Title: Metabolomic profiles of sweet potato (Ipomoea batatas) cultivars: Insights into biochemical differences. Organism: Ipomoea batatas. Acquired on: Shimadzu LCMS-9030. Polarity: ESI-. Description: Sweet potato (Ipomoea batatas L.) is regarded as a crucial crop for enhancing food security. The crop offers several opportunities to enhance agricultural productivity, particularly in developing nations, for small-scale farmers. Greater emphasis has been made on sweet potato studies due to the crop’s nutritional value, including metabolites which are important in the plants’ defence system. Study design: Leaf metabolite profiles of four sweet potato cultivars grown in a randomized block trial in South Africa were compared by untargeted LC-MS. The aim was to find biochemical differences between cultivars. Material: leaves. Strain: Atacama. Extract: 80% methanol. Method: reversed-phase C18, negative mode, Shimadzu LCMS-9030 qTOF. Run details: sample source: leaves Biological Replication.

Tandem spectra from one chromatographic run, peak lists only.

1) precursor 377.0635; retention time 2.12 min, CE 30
135.0442 100
177.0199 98
179.0347 83
161.0249 44

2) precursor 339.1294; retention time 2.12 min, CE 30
177.0188 100
133.0300 18

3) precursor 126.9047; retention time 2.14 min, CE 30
126.9046 100

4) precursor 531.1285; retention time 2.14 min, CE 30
191.0556 100

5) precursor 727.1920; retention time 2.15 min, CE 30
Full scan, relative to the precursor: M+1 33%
175.0235 100
199.0270 92
709.1803 55
175.5180 43

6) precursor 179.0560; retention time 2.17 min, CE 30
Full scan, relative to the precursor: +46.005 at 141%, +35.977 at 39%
135.0433 100
170.9054 69

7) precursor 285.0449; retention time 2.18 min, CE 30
119.0510 100

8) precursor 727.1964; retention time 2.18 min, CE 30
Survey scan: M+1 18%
175.0247 100
409.9870 20

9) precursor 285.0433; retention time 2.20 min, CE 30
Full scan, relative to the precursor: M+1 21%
119.0496 100
120.9980 12

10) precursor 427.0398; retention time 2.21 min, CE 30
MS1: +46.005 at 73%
207.0478 100

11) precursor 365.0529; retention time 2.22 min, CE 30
188.0123 100

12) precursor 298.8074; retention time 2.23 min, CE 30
126.9046 100

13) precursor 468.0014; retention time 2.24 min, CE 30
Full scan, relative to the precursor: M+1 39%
234.9699 100

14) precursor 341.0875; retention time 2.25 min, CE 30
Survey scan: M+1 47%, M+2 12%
135.0449 100
179.0353 26
161.0236 23
177.0562 14

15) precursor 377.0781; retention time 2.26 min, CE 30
177.0192 100
135.0453 73
179.0286 63

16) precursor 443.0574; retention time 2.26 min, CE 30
201.0150 100

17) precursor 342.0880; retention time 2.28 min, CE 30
134.0465 100

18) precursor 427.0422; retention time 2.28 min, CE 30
207.0510 100
179.0341 78

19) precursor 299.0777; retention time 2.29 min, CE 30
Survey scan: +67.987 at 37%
126.9049 100

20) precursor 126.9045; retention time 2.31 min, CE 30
126.9050 100

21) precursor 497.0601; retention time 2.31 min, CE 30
343.0352 100
391.0560 57
479.0497 41

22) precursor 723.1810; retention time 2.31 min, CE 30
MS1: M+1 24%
353.0845 100
173.0471 62
525.4161 20

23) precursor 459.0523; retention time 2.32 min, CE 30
391.0638 100

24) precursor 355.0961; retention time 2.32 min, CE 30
135.0455 100

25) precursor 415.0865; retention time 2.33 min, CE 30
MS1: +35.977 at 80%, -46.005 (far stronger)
207.0512 100

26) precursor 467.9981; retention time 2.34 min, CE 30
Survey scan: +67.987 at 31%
234.9705 100
437.2963 30

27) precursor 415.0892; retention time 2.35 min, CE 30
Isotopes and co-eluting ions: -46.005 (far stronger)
207.0510 100

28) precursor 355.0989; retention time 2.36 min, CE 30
135.0443 100
173.0449 96

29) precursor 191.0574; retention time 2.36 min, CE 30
125.3953 100

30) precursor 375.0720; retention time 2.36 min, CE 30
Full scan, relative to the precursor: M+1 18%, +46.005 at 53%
303.7095 100

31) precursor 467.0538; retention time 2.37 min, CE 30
207.0529 100

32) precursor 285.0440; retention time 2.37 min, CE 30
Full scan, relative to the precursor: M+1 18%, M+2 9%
119.0504 100
120.9964 46

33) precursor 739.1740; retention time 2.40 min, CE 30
207.0502 100

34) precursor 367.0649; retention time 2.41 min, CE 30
137.0243 100

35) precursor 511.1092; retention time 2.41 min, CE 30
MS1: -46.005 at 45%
299.0182 100

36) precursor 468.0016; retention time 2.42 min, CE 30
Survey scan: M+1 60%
234.9722 100
377.9995 61

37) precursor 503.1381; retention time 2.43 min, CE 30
179.0358 100

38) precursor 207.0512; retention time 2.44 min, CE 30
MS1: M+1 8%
108.0204 100

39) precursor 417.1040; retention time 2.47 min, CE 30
152.0100 100

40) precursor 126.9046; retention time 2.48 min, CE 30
126.9050 100

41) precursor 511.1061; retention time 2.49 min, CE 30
299.0192 100
331.0480 80
311.1288 25

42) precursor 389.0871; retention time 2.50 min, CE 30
217.0530 100

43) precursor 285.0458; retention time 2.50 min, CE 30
109.0297 100
119.0495 65

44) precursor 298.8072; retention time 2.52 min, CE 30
126.9045 100
137.0247 41
108.2569 10

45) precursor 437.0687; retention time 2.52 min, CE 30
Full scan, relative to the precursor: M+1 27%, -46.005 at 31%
391.0658 100

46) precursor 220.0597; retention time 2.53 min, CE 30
176.0357 100
175.0270 73

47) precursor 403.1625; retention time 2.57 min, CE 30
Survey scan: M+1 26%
149.0956 100

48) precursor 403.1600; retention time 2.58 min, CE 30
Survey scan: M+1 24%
149.0979 100

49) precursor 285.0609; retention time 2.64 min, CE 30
109.0294 100

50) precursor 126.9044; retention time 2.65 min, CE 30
126.9054 100

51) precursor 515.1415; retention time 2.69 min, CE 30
191.0553 100

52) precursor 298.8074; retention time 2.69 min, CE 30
126.9053 100

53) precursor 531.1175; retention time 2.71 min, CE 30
339.0547 100

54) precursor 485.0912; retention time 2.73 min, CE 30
417.1051 100

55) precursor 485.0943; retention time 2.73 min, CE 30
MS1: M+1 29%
417.1051 100

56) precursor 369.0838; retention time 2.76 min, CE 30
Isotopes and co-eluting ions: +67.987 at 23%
207.0517 100

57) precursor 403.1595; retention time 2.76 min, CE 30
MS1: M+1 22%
149.0942 100

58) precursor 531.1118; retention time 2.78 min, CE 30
339.0510 100

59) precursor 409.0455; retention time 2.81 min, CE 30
179.0352 100
135.0461 87
201.0163 49
241.0040 44

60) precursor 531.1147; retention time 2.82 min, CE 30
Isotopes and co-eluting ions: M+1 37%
339.0504 100
135.0458 50

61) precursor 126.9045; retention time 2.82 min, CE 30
126.9048 100

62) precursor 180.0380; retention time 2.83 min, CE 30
135.0414 100
136.0484 64

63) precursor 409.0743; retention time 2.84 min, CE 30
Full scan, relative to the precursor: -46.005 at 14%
201.0169 100
179.0342 23
241.0020 19

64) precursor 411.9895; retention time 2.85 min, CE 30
324.0080 100

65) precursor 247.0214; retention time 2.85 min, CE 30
135.0454 100
134.0364 16

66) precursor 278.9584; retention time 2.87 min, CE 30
190.9799 100
135.0448 95

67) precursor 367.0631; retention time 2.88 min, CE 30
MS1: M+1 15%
279.0838 100
323.0745 39
367.0663 27

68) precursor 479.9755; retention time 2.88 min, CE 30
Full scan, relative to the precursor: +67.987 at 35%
411.9875 100
324.0089 31
367.9980 22
323.0014 19

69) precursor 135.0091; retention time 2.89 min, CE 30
134.0375 100

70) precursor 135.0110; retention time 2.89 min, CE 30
134.0371 100
135.0437 53

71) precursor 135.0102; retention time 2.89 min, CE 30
106.0444 100

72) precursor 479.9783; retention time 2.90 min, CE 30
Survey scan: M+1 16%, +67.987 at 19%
411.9888 100
324.0091 47
367.9981 19
322.9976 10

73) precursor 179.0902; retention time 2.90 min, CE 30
135.0447 100
134.0369 100
107.0501 13
117.0339 8
108.0212 5
109.0288 5
106.0418 5

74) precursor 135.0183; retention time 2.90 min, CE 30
106.0408 100

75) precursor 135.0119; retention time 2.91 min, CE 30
106.0407 100
107.0500 96

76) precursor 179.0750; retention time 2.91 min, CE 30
135.0447 100
134.0369 97
107.0497 14
117.0340 8
106.0423 6

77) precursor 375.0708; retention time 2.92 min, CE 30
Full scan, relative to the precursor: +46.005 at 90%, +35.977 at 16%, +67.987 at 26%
201.0183 100

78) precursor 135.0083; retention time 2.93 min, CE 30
108.0221 100

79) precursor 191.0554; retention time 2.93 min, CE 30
108.0211 100

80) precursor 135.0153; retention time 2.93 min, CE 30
107.0502 100

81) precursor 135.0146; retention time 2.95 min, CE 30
106.0428 100
107.0496 74

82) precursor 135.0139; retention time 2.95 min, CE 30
108.0214 100

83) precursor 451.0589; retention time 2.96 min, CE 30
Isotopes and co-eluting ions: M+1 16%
191.0555 100

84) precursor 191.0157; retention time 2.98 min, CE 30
108.0212 100

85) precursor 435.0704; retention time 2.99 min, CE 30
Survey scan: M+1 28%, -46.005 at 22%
191.0559 100
173.0454 24
135.0451 9

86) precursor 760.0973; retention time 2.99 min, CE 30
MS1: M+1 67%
598.0644 100
760.0994 98
407.0067 80
553.0625 61
408.0144 41

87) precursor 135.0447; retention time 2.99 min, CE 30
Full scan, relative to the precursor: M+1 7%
134.0368 100
135.0450 96

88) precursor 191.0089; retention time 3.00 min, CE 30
127.0382 100
109.0287 70
127.5943 43

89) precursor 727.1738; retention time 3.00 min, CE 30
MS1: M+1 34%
191.0560 100
353.0897 41
179.0344 14

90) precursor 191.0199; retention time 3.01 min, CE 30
127.0403 100

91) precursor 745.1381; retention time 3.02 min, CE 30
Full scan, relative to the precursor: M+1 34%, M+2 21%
391.0428 100
353.0840 17
173.0439 15
